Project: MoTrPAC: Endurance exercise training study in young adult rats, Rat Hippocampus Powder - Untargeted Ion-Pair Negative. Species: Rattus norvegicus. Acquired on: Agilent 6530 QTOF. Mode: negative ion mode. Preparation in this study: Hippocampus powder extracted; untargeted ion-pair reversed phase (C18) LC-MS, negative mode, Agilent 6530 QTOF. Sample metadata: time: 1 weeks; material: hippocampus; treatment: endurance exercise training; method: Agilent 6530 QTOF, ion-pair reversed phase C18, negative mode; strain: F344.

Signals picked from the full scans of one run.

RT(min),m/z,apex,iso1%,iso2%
15.32,820.516,1.5e3,-,-
15.32,806.499,1.5e3,76,-
15.32,309.204,1.3e3,-,-
15.32,625.321,1.3e3,-,-
15.32,312.178,1.2e3,-,-
15.32,800.353,1.1e3,-,-
15.34,485.281,1.3e3,-,-
15.34,888.305,1.1e3,-,-
15.34,472.234,1.0e3,-,-
15.34,891.283,1.0e3,-,-
15.34,734.421,9.5e2,-,-
15.36,281.249,3.4e3,-,-
15.36,461.289,2.0e3,-,-
15.36,1045.664,1.7e3,80,-
15.36,713.399,1.5e3,-,-
15.36,727.643,1.4e3,75,30
15.36,1067.649,1.3e3,-,-
15.36,148.970,1.1e3,-,-
15.36,608.357,9.7e2,-,-
15.37,572.317,3.3e3,34,-
15.37,484.366,1.7e3,-,-
15.37,1052.334,1.6e3,82,-
15.37,699.384,1.2e3,-,-
15.37,487.340,1.1e3,-,-
15.37,742.272,1.1e3,-,-
15.37,402.298,9.1e2,-,-
15.39,973.625,3.3e3,65,28
15.39,648.249,2.8e3,25,-
15.39,733.226,2.6e3,-,-
15.39,1058.604,1.8e3,77,-
15.39,1075.694,1.7e3,55,-
15.39,1143.580,1.2e3,57,-
15.39,421.237,9.9e2,-,-
15.39,827.249,9.4e2,-,-
15.39,614.291,9.1e2,-,-
15.41,1163.647,3.5e3,58,29
15.41,438.294,3.2e3,-,-
15.41,683.388,1.6e3,-,-
15.41,999.640,1.4e3,72,-
15.41,435.252,1.3e3,-,-
